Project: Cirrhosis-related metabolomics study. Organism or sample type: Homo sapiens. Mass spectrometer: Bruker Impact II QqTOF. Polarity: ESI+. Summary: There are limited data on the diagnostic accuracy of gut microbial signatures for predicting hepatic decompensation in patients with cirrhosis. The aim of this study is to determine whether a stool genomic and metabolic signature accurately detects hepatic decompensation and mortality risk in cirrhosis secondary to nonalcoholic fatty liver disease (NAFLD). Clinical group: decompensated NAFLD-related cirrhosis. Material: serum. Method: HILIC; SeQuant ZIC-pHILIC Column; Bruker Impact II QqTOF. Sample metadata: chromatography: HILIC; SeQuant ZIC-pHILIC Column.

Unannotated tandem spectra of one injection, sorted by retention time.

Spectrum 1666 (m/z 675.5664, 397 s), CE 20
184.0730 100
673.5334 9

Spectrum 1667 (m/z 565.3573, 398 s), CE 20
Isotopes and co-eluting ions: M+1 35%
104.1081 100
184.0728 95

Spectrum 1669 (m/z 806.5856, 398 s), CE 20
184.0733 87
496.3405 45
806.5747 100

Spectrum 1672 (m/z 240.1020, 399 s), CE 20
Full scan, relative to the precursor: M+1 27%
240.1010 100

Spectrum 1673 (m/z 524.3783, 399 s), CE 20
104.1074 81
105.1106 5
184.0732 100
185.0767 6
506.3610 4
522.3561 60
524.3721 91

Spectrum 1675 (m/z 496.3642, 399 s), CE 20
104.1075 68
184.0734 100
185.0768 5
478.3306 6

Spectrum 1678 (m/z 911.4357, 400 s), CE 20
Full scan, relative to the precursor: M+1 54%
496.3399 26
911.4369 100

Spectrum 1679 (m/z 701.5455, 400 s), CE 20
184.0728 100
185.0763 4

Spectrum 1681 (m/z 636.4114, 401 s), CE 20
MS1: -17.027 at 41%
620.8964 54
626.8854 48
627.8975 100

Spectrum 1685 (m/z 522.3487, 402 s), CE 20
104.1073 76
105.1109 4
184.0731 100
185.0762 6
520.3409 50
522.3556 38

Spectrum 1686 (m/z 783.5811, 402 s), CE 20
184.0734 100
185.0758 6
780.5570 4
781.5557 4
783.5760 34

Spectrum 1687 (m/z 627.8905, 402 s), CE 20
414.3054 82
620.8859 100

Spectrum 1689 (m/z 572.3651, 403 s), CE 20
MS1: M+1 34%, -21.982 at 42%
104.1077 36
184.0752 36
565.3549 64
565.8605 53
570.3591 100
572.3666 60

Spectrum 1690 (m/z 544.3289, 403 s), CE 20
104.1074 100
184.0732 100
542.3205 21

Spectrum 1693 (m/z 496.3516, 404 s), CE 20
104.1073 71
184.0732 100
185.0764 5
478.3308 5

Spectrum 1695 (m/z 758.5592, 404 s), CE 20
184.0735 100
185.0766 5
756.5551 6

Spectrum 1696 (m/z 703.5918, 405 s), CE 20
184.0731 100
185.0764 8
701.5596 15

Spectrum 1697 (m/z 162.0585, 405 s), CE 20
120.0662 100

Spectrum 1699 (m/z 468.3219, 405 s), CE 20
86.0970 8
104.1074 96
184.0728 100

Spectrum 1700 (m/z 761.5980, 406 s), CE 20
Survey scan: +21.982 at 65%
184.0733 100
185.0766 9
758.5715 51
759.5746 84
761.5880 25

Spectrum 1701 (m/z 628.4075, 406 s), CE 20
414.3018 74
620.8918 100

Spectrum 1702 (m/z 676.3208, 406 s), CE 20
184.0732 100
185.0770 8
303.1965 7
321.2053 6
497.2447 9
498.2335 5
663.4587 7
673.5314 6
674.2653 7

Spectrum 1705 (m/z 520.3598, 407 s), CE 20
104.1077 85
184.0736 100
185.0769 5
502.3318 4

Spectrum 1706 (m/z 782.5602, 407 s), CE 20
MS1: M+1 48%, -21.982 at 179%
184.0728 100
185.0747 6
780.5608 8
782.5701 77

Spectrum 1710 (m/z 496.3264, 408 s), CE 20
104.1074 70
184.0732 100
185.0767 5
478.3308 5

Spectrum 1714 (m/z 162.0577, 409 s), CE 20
74.0601 100

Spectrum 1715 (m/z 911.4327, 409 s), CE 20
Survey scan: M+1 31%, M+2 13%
496.3420 25
749.3828 14
875.4103 13
911.4381 100

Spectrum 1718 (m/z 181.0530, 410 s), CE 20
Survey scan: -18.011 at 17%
69.0337 100

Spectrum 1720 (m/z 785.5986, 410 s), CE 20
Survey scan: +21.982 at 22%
184.0734 100
185.0782 5
782.5718 15
783.5760 23
785.5909 31

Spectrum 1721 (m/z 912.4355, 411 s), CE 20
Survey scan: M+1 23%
496.3398 42
875.4201 29
912.4456 100

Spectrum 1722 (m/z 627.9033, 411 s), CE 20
414.3029 100
621.3904 81

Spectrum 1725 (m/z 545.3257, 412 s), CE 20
104.1078 100
105.1119 11
184.0735 97
543.3289 10

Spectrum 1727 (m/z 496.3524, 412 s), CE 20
104.1075 75
184.0734 100
185.0767 6
478.3310 6

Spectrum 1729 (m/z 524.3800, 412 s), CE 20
86.0966 4
104.1073 91
105.1109 6
184.0732 100
185.0763 6
506.3624 5
522.3563 60

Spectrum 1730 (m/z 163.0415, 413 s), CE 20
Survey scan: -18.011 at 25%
74.0610 100

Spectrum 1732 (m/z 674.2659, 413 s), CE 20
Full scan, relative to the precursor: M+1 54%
184.0735 100
185.0763 7
480.2251 7
498.2409 7
674.2664 18

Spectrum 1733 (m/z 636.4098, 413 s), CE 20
620.8894 100
621.3890 56
626.8877 61
627.8981 90

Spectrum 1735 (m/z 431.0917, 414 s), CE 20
119.0859 100
255.0658 100
314.2778 82
394.2470 84

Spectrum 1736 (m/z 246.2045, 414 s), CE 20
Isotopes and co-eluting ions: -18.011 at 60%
88.0762 27
113.0346 100
229.1425 67
246.2067 91

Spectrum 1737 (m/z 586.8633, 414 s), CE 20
299.1404 100
572.3657 47

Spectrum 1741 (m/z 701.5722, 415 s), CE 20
184.0731 100
185.0769 6

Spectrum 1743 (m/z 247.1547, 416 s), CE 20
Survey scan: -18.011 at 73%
113.0350 100

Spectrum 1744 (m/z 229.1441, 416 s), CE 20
95.0860 100

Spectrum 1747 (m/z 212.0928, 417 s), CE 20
212.0947 100

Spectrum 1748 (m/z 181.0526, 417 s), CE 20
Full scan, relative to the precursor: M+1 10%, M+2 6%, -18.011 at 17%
69.0335 100

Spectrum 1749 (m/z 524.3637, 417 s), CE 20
86.0965 4
104.1073 81
105.1108 6
184.0731 94
185.0766 7
506.3606 5
522.3554 58
524.3713 100

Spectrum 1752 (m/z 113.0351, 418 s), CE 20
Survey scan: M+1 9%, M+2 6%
70.0289 62
113.0356 100

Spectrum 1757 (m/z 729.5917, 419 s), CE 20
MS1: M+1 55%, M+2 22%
184.0730 100
729.5911 32

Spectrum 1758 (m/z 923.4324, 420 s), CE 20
434.2042 100
496.3421 95
923.4371 91

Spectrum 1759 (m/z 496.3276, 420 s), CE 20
86.0968 4
104.1074 75
105.1109 4
184.0732 100
185.0767 6
478.3309 6

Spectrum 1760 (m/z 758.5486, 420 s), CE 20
184.0732 100
185.0768 5
756.5562 6

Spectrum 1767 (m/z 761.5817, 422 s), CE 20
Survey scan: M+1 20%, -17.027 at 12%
137.0475 6
184.0732 100
185.0779 9
518.3219 6
758.5728 54
759.5738 77
761.5918 25

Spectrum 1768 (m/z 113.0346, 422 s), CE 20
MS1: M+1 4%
113.0348 100

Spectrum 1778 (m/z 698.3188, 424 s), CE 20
184.0729 100

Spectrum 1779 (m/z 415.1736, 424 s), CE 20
120.0808 78
162.0905 89
295.1302 100

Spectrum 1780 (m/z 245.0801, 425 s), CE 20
97.0281 13
113.0348 100
115.0504 28

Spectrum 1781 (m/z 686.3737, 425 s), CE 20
184.0729 100
414.2997 39
432.3137 37
626.3569 26

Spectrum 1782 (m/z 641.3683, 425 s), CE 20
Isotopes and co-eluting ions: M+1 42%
414.3017 100
430.2962 65
432.3117 58
626.3511 41

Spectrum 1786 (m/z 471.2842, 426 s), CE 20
155.0126 56
184.0735 35
313.2723 92
393.2403 100
469.3164 68

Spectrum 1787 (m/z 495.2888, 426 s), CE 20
86.0966 4
104.1074 86
105.1106 4
184.0733 100
185.0765 5
478.3306 6

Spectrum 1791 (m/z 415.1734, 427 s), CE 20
120.0803 100
162.0903 66
295.1289 91
415.1747 62

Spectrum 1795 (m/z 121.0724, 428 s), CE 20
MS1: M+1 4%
120.0813 100

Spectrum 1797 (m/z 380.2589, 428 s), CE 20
264.2679 100

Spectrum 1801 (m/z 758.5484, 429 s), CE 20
184.0734 100
756.5595 5

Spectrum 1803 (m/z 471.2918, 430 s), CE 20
104.1061 28
155.0107 39
184.0729 26
313.2732 94
393.2411 100
469.3125 37

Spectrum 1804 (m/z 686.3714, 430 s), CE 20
184.0740 100
414.3015 46
430.2962 40
432.3147 28

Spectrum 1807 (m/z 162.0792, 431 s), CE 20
76.0394 100
87.0444 60

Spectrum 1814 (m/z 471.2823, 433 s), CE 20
155.0099 46
313.2729 100
393.2395 97
469.3098 32

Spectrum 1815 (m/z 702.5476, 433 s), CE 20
184.0734 100
185.0762 5

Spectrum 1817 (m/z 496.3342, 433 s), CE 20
86.0968 4
104.1074 69
105.1108 4
184.0730 83
185.0764 5
478.3307 6
496.3408 100

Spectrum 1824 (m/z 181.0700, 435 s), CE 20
181.0732 100

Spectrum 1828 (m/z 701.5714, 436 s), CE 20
184.0735 100
185.0765 6

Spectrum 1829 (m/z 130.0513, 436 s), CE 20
73.0651 100

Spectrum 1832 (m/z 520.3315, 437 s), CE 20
86.0968 4
104.1076 87
184.0732 100
185.0766 5
502.3307 5

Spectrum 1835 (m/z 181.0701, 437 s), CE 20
181.0716 100

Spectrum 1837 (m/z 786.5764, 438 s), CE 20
184.0729 100
783.5694 9
784.5863 66

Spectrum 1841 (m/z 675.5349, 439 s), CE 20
184.0732 100
673.5275 7

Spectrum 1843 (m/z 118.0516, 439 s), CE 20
118.0881 100

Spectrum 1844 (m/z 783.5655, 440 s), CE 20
184.0734 100
185.0752 7
783.5743 33

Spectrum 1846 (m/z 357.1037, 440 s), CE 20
181.0717 100

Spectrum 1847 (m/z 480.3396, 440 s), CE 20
104.1075 100
184.0735 96
337.2760 26
480.3453 48

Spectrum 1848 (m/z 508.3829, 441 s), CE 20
104.1078 100
184.0731 85
508.3812 56

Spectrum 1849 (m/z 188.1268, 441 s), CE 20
84.0809 64
130.0869 100

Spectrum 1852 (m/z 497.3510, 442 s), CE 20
104.1074 83
105.1112 5
184.0733 100
185.0764 5
478.3303 8
497.3448 42

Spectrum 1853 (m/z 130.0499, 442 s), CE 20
84.0446 100

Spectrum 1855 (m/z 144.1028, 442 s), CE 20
98.0972 100

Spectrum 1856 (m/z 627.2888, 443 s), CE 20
305.1145 49
627.2885 100

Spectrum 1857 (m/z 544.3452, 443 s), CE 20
104.1078 84
184.0731 78
542.3284 24
544.3427 100

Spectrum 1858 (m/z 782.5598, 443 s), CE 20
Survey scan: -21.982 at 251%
184.0731 100
780.5550 9
782.5714 62

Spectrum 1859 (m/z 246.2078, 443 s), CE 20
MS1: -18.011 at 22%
146.0601 52
188.0693 34
246.2056 100

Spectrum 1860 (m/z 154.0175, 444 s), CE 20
110.0344 100

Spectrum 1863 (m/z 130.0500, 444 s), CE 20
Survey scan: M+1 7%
84.0448 100

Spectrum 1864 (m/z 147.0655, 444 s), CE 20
84.0450 100

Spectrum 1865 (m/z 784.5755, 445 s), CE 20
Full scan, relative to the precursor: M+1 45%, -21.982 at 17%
184.0733 100
782.5720 52
784.5845 75

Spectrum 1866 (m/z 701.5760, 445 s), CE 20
184.0728 100
185.0773 6

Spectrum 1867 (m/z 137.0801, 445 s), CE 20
137.0455 100

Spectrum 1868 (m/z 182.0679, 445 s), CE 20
182.0679 100

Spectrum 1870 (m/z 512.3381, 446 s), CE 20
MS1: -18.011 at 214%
104.1072 73
184.0744 57
510.3545 100
512.3348 64

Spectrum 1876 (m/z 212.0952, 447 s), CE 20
212.0945 100

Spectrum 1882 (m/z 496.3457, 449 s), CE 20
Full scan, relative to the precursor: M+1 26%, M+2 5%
86.0968 4
104.1075 72
105.1111 4
184.0733 80
185.0769 4
478.3309 6
496.3414 100
